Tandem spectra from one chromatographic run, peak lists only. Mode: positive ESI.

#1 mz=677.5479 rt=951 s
184.0731,100 185.0766,30 186.0774,13

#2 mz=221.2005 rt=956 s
203.2180,100 179.1057,26 161.0586,20 165.1252,17 175.1302,15 204.1490,14 162.9657,11 133.0492,11 136.1337,11 109.1230,10 193.1450,8 211.1756,7 111.1101,6 137.0660,5 190.1783,5 107.0547,5 122.0797,5 179.9929,4 113.0865,4 151.0336,3

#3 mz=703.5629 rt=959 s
184.0356,100 185.0201,21 684.6126,11 685.6458,6 186.0091,4

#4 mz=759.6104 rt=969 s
184.0731,100 576.4943,91 700.4896,16 185.0765,15 186.0770,12 523.2567,7 502.3281,6 104.1068,5 500.4803,5 146.9817,5 618.4564,4 540.4727,4 444.2177,4 680.4337,4 518.4984,4 664.4641,3 500.3114,3 124.9996,3 187.0809,3

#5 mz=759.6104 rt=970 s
700.5285,100 701.4949,31 576.4178,22 184.0374,16 621.0402,14 618.5381,13 577.4745,11 741.5561,11 619.9099,10 742.6019,7 699.6050,7 729.8206,5 715.9117,5 502.3369,5 487.3380,4 635.4296,4 500.3829,4 523.3358,4 723.6093,4 740.7767,3 724.4332,3

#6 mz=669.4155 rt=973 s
611.3439,100 651.5419,15 609.2776,8 652.6173,6 311.3021,5 539.4302,4 469.4136,4 483.4116,4 523.5327,4 481.1105,3 253.1583,3 639.4345,3 616.5150,3 547.1910,3 650.5505,3

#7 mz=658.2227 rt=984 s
237.0791,100 239.0758,41 238.0798,31 163.0603,6 311.0975,5 313.0950,4

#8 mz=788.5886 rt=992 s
184.0628,100 730.6003,81 771.7300,78 608.7328,61 603.6498,57 729.6329,39 502.2640,37 753.5401,27 647.6273,27 605.4331,26 770.5994,25 728.6866,20 521.5154,17 313.3247,17 547.4991,17 577.6072,13 752.6043,13 626.6918,12 463.5466,10 758.9752,10 524.3801,9 451.3795,7 628.3876,7 765.9215,6 677.4249,6 533.8452,6 668.6224,6 225.1758,5

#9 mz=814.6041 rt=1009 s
755.5532,100 629.6458,65 756.6577,61 631.5705,15 628.7432,15 627.6370,9 184.1828,4

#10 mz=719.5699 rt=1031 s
184.0172,100 701.5905,16 595.4837,14 184.8352,3

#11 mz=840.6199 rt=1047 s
782.6671,100 781.5470,92 655.6992,71 599.5265,29 780.8324,26 657.5204,25 502.3989,20 805.6476,18 822.9534,18 560.3575,17 654.6907,17 804.6080,16 556.3129,13 808.6556,13 755.4863,12 618.0313,8 823.8109,7 779.8526,6 561.5163,6 653.6443,6 790.4880,6 791.4606,5 227.1638,5 701.5395,5 589.2906,5 623.4918,5 699.6716,5 268.1793,4

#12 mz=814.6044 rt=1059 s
629.5588,100 673.5190,16 628.6747,8 756.5815,8 184.0584,6 755.5245,5 796.6078,4 627.5664,3 771.1342,3

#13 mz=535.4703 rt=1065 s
535.4651,100 209.0993,70 253.1634,50 191.0846,18 134.9766,17 120.9983,11 461.4249,11 123.0318,10 265.1252,9 136.9864,9 235.1101,8 148.9909,7 517.4285,5 151.0378,4 138.9394,3 125.0427,3 152.9914,3 165.1266,3 311.3118,2

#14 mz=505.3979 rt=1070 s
496.8527,100 487.4032,59 488.2963,25 497.5548,21 447.3278,13 445.1660,9 446.1406,8 489.1830,7 375.2219,7 441.1050,6 385.8659,6 335.2895,5 417.2469,5 405.3341,5 429.3074,5 123.0048,4 305.3162,4 470.3094,4 373.2416,4 219.1027,4 459.3332,4 349.1243,4 167.0317,4 343.4008,4 363.6737,4 486.4910,4 387.4225,4 463.7223,4

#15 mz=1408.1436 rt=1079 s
704.6221,100 703.7475,87 887.7001,72 886.7662,51 705.5675,22 888.6428,19 718.6594,4 686.6613,3 717.6473,3 889.6589,3

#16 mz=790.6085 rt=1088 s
183.9862,100 649.5081,94 732.5366,18 610.5919,17 262.2017,7 628.5994,7 526.3000,7 731.5821,4 524.3388,4

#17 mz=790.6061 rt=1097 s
183.9962,100 732.5576,17 649.5070,13 524.3895,8 760.4474,5 731.6132,4 526.4237,3

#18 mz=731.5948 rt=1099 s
184.0792,100 185.0587,24 682.2777,18 713.7880,10 712.6144,7 186.1643,6

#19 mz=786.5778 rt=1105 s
184.0732,100 186.0775,44 185.0767,42 187.0810,10 124.9996,4 645.4849,3

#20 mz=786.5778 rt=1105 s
184.0411,100 185.0195,45 186.0202,44 743.5692,17 645.5629,12 187.0437,10

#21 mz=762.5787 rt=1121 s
184.0732,100 186.0774,41 185.0767,40 187.0809,8 124.9995,4

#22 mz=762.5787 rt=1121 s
184.0135,100 185.0015,40 185.9936,35 186.9543,7

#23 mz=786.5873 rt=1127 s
184.0782,100 185.0475,25 186.0753,10

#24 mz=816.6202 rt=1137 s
184.0220,100 675.7437,29 631.6190,28 758.5889,17 674.9122,16 550.3355,15 504.4050,9 757.4031,8 799.7505,6 505.4550,5 502.3260,4 506.4637,3 526.4103,3

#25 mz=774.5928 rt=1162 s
183.9653,100 184.9717,32 185.9726,13 650.5010,6 715.5579,4 390.2555,4

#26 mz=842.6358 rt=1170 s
783.5091,100 784.6724,73 657.6183,43 184.0356,37 458.2760,31 701.4745,19 824.5790,8 560.3835,8 782.4914,8 550.3113,6 810.5985,6 385.2599,6 502.4428,5 602.4141,5 807.6433,4 655.9418,4 825.7347,4 659.3856,4 806.7495,4 528.2908,3 723.4854,3 790.2801,3 794.7563,3

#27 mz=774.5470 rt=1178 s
184.0068,100 390.2386,64 185.0060,27 385.2364,20 756.5224,11 185.9901,10 650.5263,3

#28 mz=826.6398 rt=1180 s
184.0733,100 279.1458,20 325.9636,6 275.7689,6 185.0755,5 814.7856,5 461.9604,5 698.5152,5 146.9810,4 635.9492,4 307.9832,4 665.8967,4 730.6261,4 180.1857,4 250.1420,4 308.2113,4 239.9289,4

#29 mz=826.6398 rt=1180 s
826.6277,100 767.6837,96 768.6301,58 184.1094,35 462.3890,30 279.0992,29 766.8115,29 464.4415,25 794.5015,21 808.6947,15 586.4357,14 280.1467,13 641.6766,12 603.6881,12 791.3279,12 686.9084,10 643.5480,10 790.4580,10 478.3702,9 765.8364,8 773.5390,7 808.0065,7 648.6334,7 528.2462,6 520.5831,6 626.6691,5 764.8546,5 589.5074,5

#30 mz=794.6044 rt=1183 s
184.0082,100 735.5230,43 611.5359,10

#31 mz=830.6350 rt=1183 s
647.5599,100 184.0732,71 771.5538,25 146.9815,21 646.5516,13 185.0765,6 445.2663,4 625.5137,3

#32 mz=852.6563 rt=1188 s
793.6138,100 794.6237,83 279.1730,35 792.5048,33 627.5438,30 835.7525,16 767.9130,15 834.7551,14 821.9827,14 669.5908,11 711.6580,11 490.4133,10 832.6115,10 280.2321,9 283.1825,8 833.7693,8 816.7861,8 544.3122,6 791.5751,6 795.3360,6 750.8384,5 464.4609,5 306.1909,5 601.3008,5 550.3688,4 806.5372,4 817.5035,4 587.4611,4

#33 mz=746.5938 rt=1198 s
184.0120,100 703.4915,19 184.9785,19 605.5170,3

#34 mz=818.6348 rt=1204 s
760.6000,100 184.0485,15 759.5820,13

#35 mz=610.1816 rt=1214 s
355.0697,100 221.0842,34 285.0094,32 281.0510,21 149.0448,19 299.0616,19 400.9843,17 239.0948,12 415.0366,10 266.9988,10 418.9946,6 344.9762,5 147.0656,3

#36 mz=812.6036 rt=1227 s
184.0252,100 185.0395,30 186.0434,10

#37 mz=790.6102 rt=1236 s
184.0732,100 186.0775,46 185.0768,43 187.0811,10 124.9996,4

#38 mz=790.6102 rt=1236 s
184.0373,100 185.0115,53 186.0400,49 187.0448,11

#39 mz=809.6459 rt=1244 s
184.0732,100 146.9817,53 626.5197,52 604.5380,27 750.5125,15 625.5161,8 124.9996,4 603.5342,3 147.9853,3

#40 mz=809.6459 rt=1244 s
750.5048,100 749.5848,47 183.9927,23 626.5433,20 625.5215,9 791.6307,4

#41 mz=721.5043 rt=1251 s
184.0646,100 185.0740,21 280.2596,13 597.6786,12 186.0529,10 596.8981,6 704.3884,4 703.2440,4 480.4240,3

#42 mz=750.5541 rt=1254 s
184.0544,100 625.6190,62 626.6122,48 390.3293,32 185.0374,21 392.3095,11 364.3463,10 361.3226,8 732.6413,7 707.5919,5 663.5259,4 609.6108,4 387.4461,4 706.5981,3 186.1073,3 651.6082,3

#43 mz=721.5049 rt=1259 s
184.0732,100 185.0767,26 186.0775,15

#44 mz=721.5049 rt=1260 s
184.0299,100 185.0007,28 186.0340,13 480.4672,4

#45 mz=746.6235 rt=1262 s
184.0111,100 604.5560,35 605.5400,25 184.9496,11 727.6149,6 603.5737,5 728.6318,4

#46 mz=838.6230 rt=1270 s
183.9905,100 778.5825,13 184.9757,12 779.5527,10 185.9783,3

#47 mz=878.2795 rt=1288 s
237.0791,100 279.1465,47 184.0732,33 104.1067,7 311.0978,7 166.0625,6 280.1500,5 223.0636,4 220.0732,4 163.0604,4

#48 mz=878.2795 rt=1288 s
829.2685,100 279.1610,27 237.0700,24 828.3232,10 607.2151,7 818.6567,3 311.1126,3

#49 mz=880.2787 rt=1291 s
237.0792,100 238.0797,25 239.0758,20 279.1465,8 184.0733,6 311.0973,5 280.1498,4 163.0605,4 223.0636,4

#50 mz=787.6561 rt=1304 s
184.0331,100 185.0549,26 769.7349,15 186.0295,10

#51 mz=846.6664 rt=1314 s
184.0727,100 787.5671,15 146.9812,12 663.5627,11 661.6155,7 269.0651,6 194.0963,6 641.5872,6 572.9101,5 142.1119,5 692.8851,5 123.0304,5 827.8026,5 175.8763,5 758.3508,5 108.1083,5

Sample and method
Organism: Homo sapiens
MS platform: LTQ Velos ETD
Study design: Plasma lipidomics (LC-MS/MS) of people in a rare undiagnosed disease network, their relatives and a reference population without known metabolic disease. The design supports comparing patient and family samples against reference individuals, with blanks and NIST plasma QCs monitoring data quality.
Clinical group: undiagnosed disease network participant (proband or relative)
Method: LC-MS/MS lipidomics positive mode
Material: blood plasma
Study: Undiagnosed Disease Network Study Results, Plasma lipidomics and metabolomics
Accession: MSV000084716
